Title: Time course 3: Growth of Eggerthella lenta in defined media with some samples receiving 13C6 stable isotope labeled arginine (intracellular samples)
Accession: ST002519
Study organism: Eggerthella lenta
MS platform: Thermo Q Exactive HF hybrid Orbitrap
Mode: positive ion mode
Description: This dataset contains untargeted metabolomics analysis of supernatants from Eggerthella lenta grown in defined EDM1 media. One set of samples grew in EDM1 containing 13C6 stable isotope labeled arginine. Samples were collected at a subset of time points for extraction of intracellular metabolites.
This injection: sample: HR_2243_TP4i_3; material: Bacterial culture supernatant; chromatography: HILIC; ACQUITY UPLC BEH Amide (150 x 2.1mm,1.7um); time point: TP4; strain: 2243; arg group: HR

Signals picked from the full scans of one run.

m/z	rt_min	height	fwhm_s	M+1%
138.114	10.85	1.3e5	16	-
107.070	10.85	1.1e5	203	-
198.196	10.85	6.6e4	6	-
95.049	10.86	6.2e5	3	-
215.104	10.86	1.4e5	8	-
231.130	10.86	7.3e4	22	-
453.786	10.86	5.0e4	3	-
72.044	10.86	4.4e4	14	-
215.081	10.87	9.7e4	15	-
214.149	10.89	3.4e5	8	-
88.076	10.89	2.3e5	12	-
214.057	10.89	1.0e5	12	-
158.035	10.89	6.3e4	62	-
214.205	10.90	5.8e4	19	-
196.222	10.90	5.0e4	5	-
214.212	10.90	4.6e4	9	-
214.035	10.92	3.0e5	8	-
196.180	10.92	1.9e5	13	-
197.168	10.92	7.7e4	7	-
196.121	10.92	5.4e4	8	-
158.024	10.93	1.9e5	7	-
214.128	10.93	7.6e4	16	-
90.055	10.94	6.4e5	10	5
74.060	10.94	3.2e5	5	-
70.065	10.94	2.9e5	5	-
122.097	10.94	1.3e5	84	-
298.878	10.94	4.3e4	9	-
106.050	10.94	4.3e4	5	-
214.116	10.95	1.8e5	6	-
214.060	10.95	1.4e5	3	-
215.105	10.95	1.1e5	8	-
287.889	10.95	6.0e4	11	-
196.162	10.97	2.3e5	19	-
132.105	10.97	6.5e4	16	-
84.960	10.98	5.1e5	3	-
214.071	10.98	4.4e5	15	-
158.022	10.98	1.2e5	3	-
196.152	10.98	7.1e4	15	-
119.086	10.98	6.2e4	5	-
74.060	10.99	2.9e5	5	-
90.055	11.03	6.1e5	6	-
84.960	11.03	5.8e5	7	-
61.040	11.03	2.9e5	7	-
113.964	11.03	2.7e5	28	-
88.076	11.03	2.6e5	11	-
114.055	11.03	1.3e5	73	-
196.120	11.03	6.9e4	15	-
206.067	11.03	4.4e4	9	-
182.191	11.03	4.2e4	11	-
214.109	11.04	5.0e5	3	-
70.065	11.04	2.3e5	9	-
84.045	11.04	1.2e5	16	-
119.086	11.04	7.2e4	6	-
196.186	11.04	7.0e4	4	-
215.081	11.05	1.2e5	7	-
214.029	11.07	2.6e5	2	-
494.813	11.07	1.7e5	3	-
213.208	11.07	1.0e5	11	-
215.150	11.07	4.7e4	5	-
198.177	11.08	2.5e5	8	-
197.168	11.08	8.6e4	15	-
562.846	11.08	4.6e4	40	-
218.153	11.08	4.5e4	26	-
213.967	11.10	5.2e4	10	-
214.155	11.10	5.2e4	3	-
106.050	11.11	4.4e4	6	-
60.045	11.12	4.6e5	8	-
86.060	11.12	3.8e5	23	-
214.036	11.12	2.1e5	5	-
196.180	11.12	1.5e5	6	-
214.045	11.12	8.8e4	15	-
96.053	11.12	6.0e4	44	-
606.370	11.12	4.4e4	10	-
78.042	11.13	6.5e4	5	-
74.060	11.14	3.0e5	3	-
214.133	11.14	5.2e4	7	-
90.055	11.15	5.4e5	8	-
214.060	11.16	1.2e5	15	-
200.074	11.16	6.1e4	60	-
216.073	11.18	5.9e4	7	-
287.889	11.18	4.5e4	11	-
61.040	11.20	2.9e5	6	-
198.181	11.20	1.6e5	8	-
200.164	11.20	4.5e4	4	-
106.050	11.20	4.4e4	8	-
119.086	11.20	8.0e4	7	-
198.177	11.23	2.1e5	8	-
74.060	11.24	2.8e5	6	-
214.054	11.24	1.2e5	5	-
197.168	11.24	7.6e4	16	-
214.112	11.25	2.9e5	4	-
196.151	11.25	6.0e4	16	-
214.212	11.25	5.8e4	5	-
195.122	11.25	4.8e4	16	-
214.035	11.26	3.3e5	8	-
70.065	11.26	2.4e5	13	-
303.884	11.26	1.4e5	5	-
231.130	11.26	8.0e4	5	-
90.055	11.27	6.4e5	8	-
214.144	11.27	2.4e5	3	-
119.086	11.27	7.8e4	6	-
214.204	11.27	5.1e4	6	-
132.108	11.27	4.8e4	11	-
106.050	11.27	4.5e4	6	-
61.040	11.29	3.0e5	10	-
228.233	11.29	5.2e4	7	-
214.137	11.29	4.9e4	8	-
84.960	11.30	4.5e5	12	-
215.104	11.30	1.3e5	9	-
195.123	11.30	6.3e4	17	-
213.975	11.30	6.1e4	22	-
218.153	11.30	4.4e4	5	-
214.029	11.32	2.3e5	5	-
215.151	11.32	5.7e4	22	-
196.187	11.32	5.2e4	24	-
213.968	11.32	4.7e4	10	-
214.312	11.33	4.7e4	10	-
214.205	11.34	6.2e4	7	-
72.081	11.36	5.7e5	4	-
95.049	11.37	6.7e5	9	-
214.031	11.37	4.0e5	12	12
88.076	11.37	2.7e5	16	-
196.162	11.37	2.4e5	29	-
219.048	11.37	6.3e4	40	-
287.889	11.37	4.9e4	16	-
218.084	11.37	4.2e4	16	-
60.045	11.38	4.7e5	19	-
74.060	11.38	4.0e5	13	-
70.065	11.38	2.9e5	19	-
84.081	11.38	1.9e5	41	-
114.066	11.38	1.7e5	52	-
214.119	11.38	1.1e5	8	-
119.086	11.38	7.1e4	4	-
164.930	11.38	4.5e4	14	-
214.210	11.39	6.1e4	10	-
84.081	11.41	1.8e5	11	-
132.104	11.41	7.9e4	3	-
118.088	11.41	5.6e4	7	-
78.042	11.42	5.6e4	5	-
214.109	11.43	4.4e5	18	-
214.067	11.43	3.7e5	14	-
215.105	11.43	1.4e5	10	-
214.123	11.43	1.3e5	10	-
214.060	11.43	1.1e5	16	-
119.086	11.43	6.5e4	5	-
95.049	11.44	6.7e5	6	-
198.177	11.44	2.5e5	9	-
196.156	11.44	8.8e4	13	-
215.077	11.44	4.9e4	14	-
228.233	11.44	4.3e4	9	-
215.081	11.45	1.1e5	10	-
98.961	11.45	4.7e4	5	-
239.150	11.45	4.4e4	10	-
198.182	11.47	1.6e5	5	-
159.027	11.47	6.9e4	35	-
88.076	11.52	2.3e5	5	-
158.024	11.52	1.9e5	10	-
105.954	11.52	1.2e5	32	-
214.130	11.53	8.0e4	5	-
119.086	11.53	7.2e4	3	-
562.847	11.53	4.7e4	9	-
61.040	11.57	3.4e5	15	-
88.076	11.57	2.5e5	4	-
216.073	11.57	5.8e4	4	-
218.153	11.57	4.3e4	11	-
214.150	11.58	2.3e5	4	-
74.060	11.59	3.7e5	9	-
218.084	11.59	4.3e4	13	-
126.055	11.60	1.2e5	51	-
196.180	11.61	1.4e5	14	-
84.960	11.62	3.6e5	13	-
84.081	11.62	2.0e5	5	-
214.051	11.62	1.2e5	10	-
122.097	11.63	1.7e5	38	-
86.060	11.64	4.5e5	10	-
214.977	11.64	9.0e4	8	-
214.312	11.64	5.7e4	10	-
214.119	11.66	1.7e5	17	-
218.153	11.66	4.7e4	15	-
198.196	11.68	5.7e4	4	-
86.060	11.70	4.9e5	10	-
214.112	11.70	3.0e5	7	-
70.065	11.70	2.7e5	5	-
113.964	11.70	2.7e5	37	-
105.045	11.70	2.4e5	61	-
84.081	11.70	2.1e5	3	-
87.044	11.70	4.3e4	46	-
60.045	11.71	4.7e5	6	-
61.040	11.71	3.2e5	5	-
198.177	11.71	2.5e5	10	-
303.884	11.71	1.6e5	3	-
494.813	11.71	1.5e5	4	-
159.027	11.72	6.2e4	19	-
90.055	11.73	6.4e5	11	-
74.079	11.73	6.0e4	17	-
88.076	11.74	2.9e5	9	-
196.184	11.75	8.6e4	19	-
196.179	11.77	2.0e5	15	-
215.103	11.77	1.5e5	17	-
216.073	11.77	6.2e4	9	-
